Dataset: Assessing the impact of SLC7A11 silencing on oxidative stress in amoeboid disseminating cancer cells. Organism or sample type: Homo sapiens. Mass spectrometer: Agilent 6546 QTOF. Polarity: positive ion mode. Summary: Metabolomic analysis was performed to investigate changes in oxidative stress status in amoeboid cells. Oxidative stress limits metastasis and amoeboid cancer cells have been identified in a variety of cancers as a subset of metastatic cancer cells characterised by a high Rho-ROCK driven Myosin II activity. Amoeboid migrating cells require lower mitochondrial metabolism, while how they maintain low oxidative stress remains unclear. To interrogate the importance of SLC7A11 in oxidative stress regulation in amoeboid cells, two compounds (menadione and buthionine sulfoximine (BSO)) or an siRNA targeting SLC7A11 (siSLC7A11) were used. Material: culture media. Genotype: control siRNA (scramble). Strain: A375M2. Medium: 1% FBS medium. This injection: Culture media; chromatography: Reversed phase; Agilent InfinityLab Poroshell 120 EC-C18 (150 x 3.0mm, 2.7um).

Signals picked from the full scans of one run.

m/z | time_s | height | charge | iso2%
957.470 | 569 | 7.4e3 | - | -
155.116 | 570 | 4.3e4 | 1 | -
169.132 | 570 | 4.0e4 | - | -
143.080 | 570 | 2.8e4 | - | -
141.065 | 570 | 1.6e4 | - | -
155.080 | 570 | 1.4e4 | - | -
179.116 | 570 | 1.2e4 | - | -
144.100 | 570 | 8.1e3 | - | -
101.070 | 570 | 7.9e3 | - | -
794.998 | 570 | 6.8e3 | - | -
113.070 | 570 | 6.6e3 | - | -
987.753 | 571 | 2.1e4 | - | -
124.074 | 571 | 2.0e4 | - | -
215.137 | 571 | 1.2e4 | - | -
790.600 | 571 | 1.1e4 | - | -
790.404 | 571 | 1.0e4 | - | -
988.252 | 571 | 9.3e3 | - | -
987.248 | 571 | 8.9e3 | - | -
561.785 | 571 | 7.3e3 | - | -
561.760 | 571 | 6.8e3 | - | -
1316.666 | 571 | 6.7e3 | - | -
794.801 | 571 | 6.7e3 | - | -
561.822 | 571 | 6.4e3 | - | -
987.501 | 572 | 1.9e4 | 2 | -
198.101 | 572 | 1.1e4 | - | -
790.203 | 572 | 9.6e3 | - | -
1316.335 | 572 | 6.4e3 | - | -
227.100 | 573 | 3.8e4 | 1 | -
169.095 | 573 | 2.5e4 | - | -
297.085 | 573 | 1.9e4 | - | -
110.059 | 573 | 1.7e4 | - | -
139.085 | 573 | 1.6e4 | - | -
247.109 | 573 | 1.3e4 | - | -
182.108 | 573 | 1.3e4 | - | -
343.096 | 573 | 1.1e4 | - | -
199.105 | 573 | 9.5e3 | - | -
199.069 | 573 | 7.4e3 | - | -
337.024 | 573 | 6.9e3 | - | -
562.066 | 573 | 6.3e3 | - | -
1680.533 | 573 | 6.2e3 | - | -
202.051 | 574 | 2.3e4 | - | -
561.465 | 574 | 2.1e4 | 2 | -
108.043 | 574 | 8.6e3 | - | -
176.072 | 574 | 8.0e3 | - | -
153.064 | 574 | 6.4e3 | - | -
362.238 | 575 | 2.7e4 | 1 | -
158.034 | 575 | 1.4e4 | - | -
561.495 | 575 | 1.3e4 | 2 | -
1118.358 | 575 | 1.2e4 | 1 | -
295.072 | 575 | 7.9e3 | - | -
561.622 | 575 | 6.4e3 | - | -
128.069 | 576 | 4.5e4 | - | -
186.056 | 576 | 1.5e4 | - | -
142.031 | 576 | 1.2e4 | - | -
561.553 | 576 | 1.1e4 | 3 | -
562.007 | 576 | 1.1e4 | 1 | -
561.981 | 576 | 8.5e3 | 1 | -
991.007 | 576 | 8.2e3 | - | -
561.897 | 576 | 6.9e3 | - | -
561.674 | 576 | 6.3e3 | 1 | -
372.104 | 576 | 6.3e3 | - | -
113.004 | 577 | 3.5e4 | - | -
611.480 | 577 | 3.1e4 | 1 | -
669.485 | 577 | 2.9e4 | 1 | -
130.049 | 577 | 2.1e4 | - | -
289.086 | 577 | 1.8e4 | - | -
306.095 | 577 | 1.6e4 | - | -
239.082 | 577 | 1.4e4 | - | -
974.704 | 577 | 1.2e4 | - | -
422.137 | 577 | 1.1e4 | - | -
561.581 | 577 | 1.1e4 | 1 | -
184.041 | 577 | 1.1e4 | - | -
550.845 | 577 | 1.0e4 | 2 | -
991.255 | 577 | 9.5e3 | - | -
561.753 | 577 | 7.7e3 | 3 | -
793.204 | 577 | 6.8e3 | - | -
1336.299 | 577 | 6.5e3 | - | -
561.802 | 577 | 6.4e3 | - | -
1142.343 | 578 | 3.8e4 | - | -
156.064 | 578 | 1.7e4 | - | -
974.305 | 578 | 1.3e4 | - | -
313.082 | 578 | 1.3e4 | 1 | -
974.502 | 578 | 1.2e4 | - | -
812.085 | 578 | 1.1e4 | 3 | -
561.639 | 578 | 1.0e4 | 1 | -
696.506 | 578 | 9.6e3 | - | -
561.925 | 578 | 9.0e3 | - | -
561.814 | 578 | 8.1e3 | - | -
561.744 | 578 | 7.7e3 | - | -
561.608 | 578 | 7.1e3 | 3 | -
266.136 | 579 | 1.3e4 | - | -
974.902 | 579 | 1.1e4 | - | -
561.524 | 579 | 1.1e4 | 1 | -
812.253 | 579 | 1.0e4 | 3 | -
696.361 | 579 | 1.0e4 | - | -
441.093 | 579 | 8.6e3 | - | -
562.497 | 579 | 8.0e3 | - | -
561.693 | 579 | 7.8e3 | 1 | -
696.213 | 579 | 7.2e3 | - | -
562.017 | 579 | 7.1e3 | - | -
136.038 | 579 | 7.0e3 | - | -
561.777 | 579 | 6.8e3 | - | -
424.132 | 579 | 6.1e3 | - | -
584.297 | 580 | 4.0e4 | - | -
243.168 | 580 | 2.5e4 | 1 | -
580.162 | 580 | 2.1e4 | 1 | -
413.099 | 580 | 1.4e4 | - | -
996.316 | 580 | 1.4e4 | - | -
329.078 | 580 | 1.3e4 | - | -
451.211 | 580 | 9.7e3 | - | -
561.792 | 580 | 8.5e3 | - | -
598.137 | 580 | 8.3e3 | - | -
170.116 | 580 | 6.6e3 | - | -
583.481 | 580 | 6.4e3 | 2 | -
974.293 | 580 | 6.3e3 | - | -
197.988 | 580 | 6.1e3 | - | -
1335.271 | 581 | 2.8e4 | 1 | 26
593.174 | 581 | 1.5e4 | - | -
289.173 | 581 | 1.4e4 | - | -
571.339 | 581 | 1.4e4 | 1 | -
1150.327 | 581 | 1.3e4 | 2 | -
277.067 | 581 | 1.0e4 | - | -
850.448 | 581 | 9.0e3 | - | -
850.644 | 581 | 8.7e3 | - | -
329.146 | 581 | 8.5e3 | - | -
300.069 | 582 | 4.3e4 | 2 | -
920.665 | 582 | 3.6e4 | - | -
920.865 | 582 | 3.5e4 | - | -
767.388 | 582 | 3.3e4 | - | -
136.074 | 582 | 3.1e4 | - | -
732.444 | 582 | 2.8e4 | 1 | -
920.465 | 582 | 2.3e4 | 1 | -
771.054 | 582 | 2.2e4 | 3 | -
767.222 | 582 | 2.2e4 | 3 | -
311.154 | 582 | 2.2e4 | - | -
921.064 | 582 | 2.0e4 | - | -
216.121 | 582 | 2.0e4 | - | -
767.724 | 582 | 1.9e4 | - | -
1187.715 | 582 | 1.7e4 | 1 | -
925.062 | 582 | 1.7e4 | - | -
770.886 | 582 | 1.5e4 | 3 | -
921.264 | 582 | 1.5e4 | - | -
230.046 | 582 | 1.4e4 | - | -
657.908 | 582 | 1.3e4 | - | -
658.049 | 582 | 1.3e4 | - | -
1150.579 | 582 | 1.3e4 | 2 | -
120.080 | 582 | 1.3e4 | - | -
850.651 | 582 | 1.2e4 | - | -
661.046 | 582 | 1.1e4 | - | -
1319.303 | 582 | 1.1e4 | 1 | 48
925.464 | 582 | 1.1e4 | - | -
709.040 | 582 | 1.1e4 | - | -
761.106 | 582 | 1.1e4 | - | -
924.858 | 582 | 1.0e4 | - | -
1165.323 | 582 | 1.0e4 | 1 | -
311.064 | 582 | 1.0e4 | - | -
661.191 | 582 | 9.8e3 | - | -
456.276 | 582 | 9.8e3 | - | -
850.849 | 582 | 9.5e3 | - | -
851.049 | 582 | 9.5e3 | - | -
708.876 | 582 | 9.4e3 | 3 | -
767.054 | 582 | 9.4e3 | - | -
159.111 | 582 | 9.0e3 | - | -
366.725 | 582 | 8.1e3 | - | -
425.209 | 582 | 8.1e3 | - | -
357.210 | 582 | 7.9e3 | - | -
350.117 | 582 | 7.7e3 | - | -
1063.312 | 582 | 6.7e3 | - | -
658.192 | 582 | 6.3e3 | - | -
593.322 | 583 | 3.1e4 | 1 | -
498.153 | 583 | 2.4e4 | 1 | -
605.351 | 583 | 2.2e4 | 2 | -
174.183 | 583 | 2.2e4 | - | -
187.094 | 583 | 2.1e4 | - | -
253.115 | 583 | 2.1e4 | - | -
522.310 | 583 | 1.5e4 | - | -
341.165 | 583 | 1.2e4 | - | -
392.123 | 583 | 1.2e4 | - | -
925.267 | 583 | 1.1e4 | - | -
925.257 | 583 | 1.0e4 | - | -
723.220 | 583 | 1.0e4 | - | -
341.074 | 583 | 9.3e3 | - | -
353.154 | 583 | 9.2e3 | - | -
255.077 | 583 | 9.1e3 | - | -
223.069 | 583 | 9.0e3 | - | -
657.763 | 583 | 8.9e3 | - | -
1061.336 | 583 | 7.9e3 | - | -
774.882 | 583 | 7.7e3 | - | -
550.177 | 583 | 7.7e3 | - | -
337.082 | 583 | 7.6e3 | - | -
235.087 | 583 | 7.0e3 | - | -
103.053 | 583 | 6.4e3 | - | -
329.108 | 584 | 2.0e4 | 1 | -
323.034 | 584 | 1.4e4 | - | -
476.302 | 584 | 9.8e3 | - | -
771.395 | 584 | 9.8e3 | - | -
1357.250 | 584 | 7.3e3 | - | -
1002.512 | 584 | 6.9e3 | 2 | -
542.173 | 584 | 6.6e3 | - | -
775.905 | 584 | 6.5e3 | - | -
